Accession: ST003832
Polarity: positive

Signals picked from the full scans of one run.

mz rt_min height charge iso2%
495.139 8.44 9.0e4 - -
229.043 8.44 7.2e4 - -
291.082 8.44 6.1e4 - -
149.064 8.44 5.5e4 - -
234.077 8.46 4.8e5 - -
160.024 8.46 3.8e5 - -
185.056 8.46 3.8e5 - -
371.058 8.46 3.3e5 - -
178.035 8.46 3.0e5 - -
245.113 8.46 2.5e5 - -
320.097 8.46 2.3e5 - -
372.093 8.46 1.5e5 - -
346.124 8.46 1.4e5 - -
353.099 8.46 1.3e5 - -
358.054 8.46 1.3e5 - -
201.016 8.46 1.1e5 - -
174.076 8.46 9.4e4 - -
375.069 8.46 8.9e4 - -
250.051 8.46 8.8e4 - -
126.019 8.46 7.6e4 - -
376.065 8.49 3.5e5 - -
322.106 8.49 2.7e5 - -
278.086 8.49 2.4e5 - -
366.119 8.49 2.3e5 - -
212.103 8.49 1.9e5 - -
338.071 8.49 1.5e5 - -
291.068 8.49 1.5e5 - -
276.071 8.49 1.4e5 - -
156.052 8.49 1.3e5 - -
79.228 8.49 1.2e5 - -
353.087 8.49 1.2e5 - -
320.078 8.49 1.1e5 - -
231.061 8.49 1.1e5 - -
100.039 8.49 1.0e5 - -
79.450 8.49 1.0e5 - -
79.006 8.49 1.0e5 - -
225.048 8.49 9.9e4 - -
194.066 8.49 9.2e4 - -
342.059 8.49 9.2e4 - -
145.061 8.49 8.1e4 - -
366.103 8.49 7.3e4 - -
288.070 8.49 7.2e4 - -
316.065 8.49 6.2e4 - -
307.081 8.51 3.2e5 - -
248.016 8.51 3.1e5 - -
202.035 8.51 3.1e5 - -
401.213 8.51 2.8e5 - -
233.026 8.51 2.4e5 - -
276.195 8.51 2.2e5 - -
115.061 8.51 2.1e5 - -
301.077 8.51 2.0e5 - -
336.074 8.51 1.8e5 - -
312.037 8.51 1.7e5 - -
166.090 8.51 1.6e5 - -
293.084 8.51 1.6e5 - -
381.094 8.51 1.4e5 - -
137.046 8.51 1.4e5 - -
201.051 8.51 1.3e5 - -
377.049 8.51 1.3e5 - -
319.064 8.51 1.3e5 - -
359.038 8.51 1.3e5 - -
219.061 8.51 1.2e5 - -
261.060 8.51 1.2e5 - -
258.044 8.51 1.1e5 - -
347.058 8.51 9.8e4 - -
250.988 8.51 9.0e4 - -
131.045 8.51 8.9e4 - -
160.097 8.51 8.0e4 - -
238.092 8.51 7.1e4 - -
236.076 8.51 6.8e4 - -
131.034 8.51 6.7e4 - -
79.672 8.51 6.1e4 - -
113.107 8.51 5.9e4 - -
179.040 8.54 4.8e5 - -
129.018 8.54 4.3e5 - -
393.049 8.54 4.1e5 - -
290.055 8.54 3.9e5 - -
130.050 8.54 3.8e5 - -
250.092 8.54 3.6e5 - -
176.055 8.54 3.6e5 - -
162.040 8.54 3.1e5 - -
391.052 8.54 3.1e5 - -
231.097 8.54 3.0e5 - -
111.008 8.54 3.0e5 - -
157.013 8.54 2.8e5 - -
442.059 8.54 2.6e5 - -
283.049 8.54 2.5e5 - -
660.062 8.54 2.5e5 - -
721.054 8.54 2.4e5 - -
208.081 8.54 2.4e5 - -
162.076 8.54 2.3e5 - -
284.294 8.54 2.2e5 - -
364.067 8.54 2.1e5 - -
468.134 8.54 2.1e5 - -
175.024 8.54 2.1e5 - -
266.088 8.54 2.1e5 - -
495.062 8.54 2.1e5 - -
117.113 8.54 2.0e5 - -
118.050 8.54 2.0e5 - -
395.046 8.54 1.8e5 - -
314.084 8.54 1.8e5 - -
130.061 8.54 1.6e5 - -
129.102 8.54 1.6e5 - -
167.045 8.54 1.6e5 - -
329.006 8.54 1.6e5 - -
181.037 8.54 1.6e5 - -
273.069 8.54 1.5e5 - -
189.051 8.54 1.5e5 - -
605.060 8.54 1.5e5 - -
164.055 8.54 1.5e5 - -
153.090 8.54 1.5e5 - -
552.058 8.54 1.4e5 - -
607.058 8.54 1.4e5 - -
386.049 8.54 1.4e5 - -
331.077 8.54 1.4e5 - -
307.065 8.54 1.4e5 - -
159.040 8.54 1.3e5 - -
158.045 8.54 1.3e5 - -
180.050 8.54 1.2e5 - -
398.092 8.54 1.2e5 - -
207.097 8.54 1.1e5 - -
155.045 8.54 1.1e5 - -
175.071 8.54 1.1e5 - -
128.143 8.54 1.1e5 - -
246.061 8.54 1.0e5 - -
373.207 8.54 1.0e5 - -
124.079 8.54 9.9e4 - -
255.008 8.54 9.6e4 - -
342.119 8.54 9.6e4 - -
399.129 8.54 9.6e4 - -
328.113 8.54 9.1e4 - -
128.071 8.54 8.9e4 - -
295.113 8.54 8.3e4 - -
420.318 8.54 8.0e4 - -
342.102 8.54 7.9e4 - -
118.013 8.54 7.9e4 - -
85.028 8.54 7.4e4 - -
420.074 8.54 7.3e4 - -
188.055 8.54 7.1e4 - -
129.077 8.54 6.8e4 - -
707.074 8.56 4.9e5 - -
410.109 8.56 4.9e5 - -
274.092 8.56 4.8e5 - -
177.043 8.56 4.7e5 - -
501.053 8.56 4.7e5 - -
285.046 8.56 4.3e5 - -
400.125 8.56 4.0e5 - -
128.034 8.56 3.8e5 - -
329.118 8.56 3.8e5 - -
194.102 8.56 3.8e5 - -
287.043 8.56 3.3e5 - -
180.087 8.56 3.2e5 - -
332.146 8.56 3.1e5 - -
375.198 8.56 3.1e5 - -
143.056 8.56 3.1e5 - -
194.085 8.56 3.0e5 - -
84.044 8.56 3.0e5 - -
415.028 8.56 2.5e5 - -
327.103 8.56 2.5e5 - -
503.050 8.56 2.4e5 - -
450.047 8.56 2.4e5 - -
264.088 8.56 2.2e5 - -
382.133 8.56 2.2e5 - -
221.113 8.56 2.1e5 - -
658.065 8.56 1.9e5 - -
159.051 8.56 1.8e5 - -
265.066 8.56 1.8e5 - -
268.102 8.56 1.7e5 - -
213.094 8.56 1.6e5 - -
389.055 8.56 1.6e5 - -
230.113 8.56 1.5e5 - -
662.059 8.56 1.5e5 - -
248.040 8.56 1.5e5 - -
226.075 8.56 1.4e5 - -
344.041 8.56 1.4e5 - -
415.119 8.56 1.2e5 - -
656.069 8.56 1.2e5 - -
140.034 8.56 1.2e5 - -
339.103 8.56 1.1e5 - -
437.010 8.56 1.1e5 - -
409.113 8.56 1.1e5 - -
228.090 8.56 1.1e5 - -
121.063 8.56 1.1e5 - -
161.092 8.56 9.6e4 - -
405.135 8.56 9.2e4 - -
127.080 8.56 9.1e4 - -
228.123 8.56 8.6e4 - -
438.104 8.56 8.3e4 - -
438.087 8.56 8.0e4 - -
230.046 8.56 7.9e4 - -
175.037 8.56 7.8e4 - -
474.126 8.56 7.4e4 - -
145.134 8.56 6.9e4 - -
124.073 8.59 4.4e5 - -
409.076 8.59 4.1e5 - -
316.119 8.59 2.4e5 - -
285.082 8.59 2.2e5 - -
132.058 8.59 2.1e5 - -
292.102 8.59 1.7e5 - -
132.072 8.59 1.6e5 - -
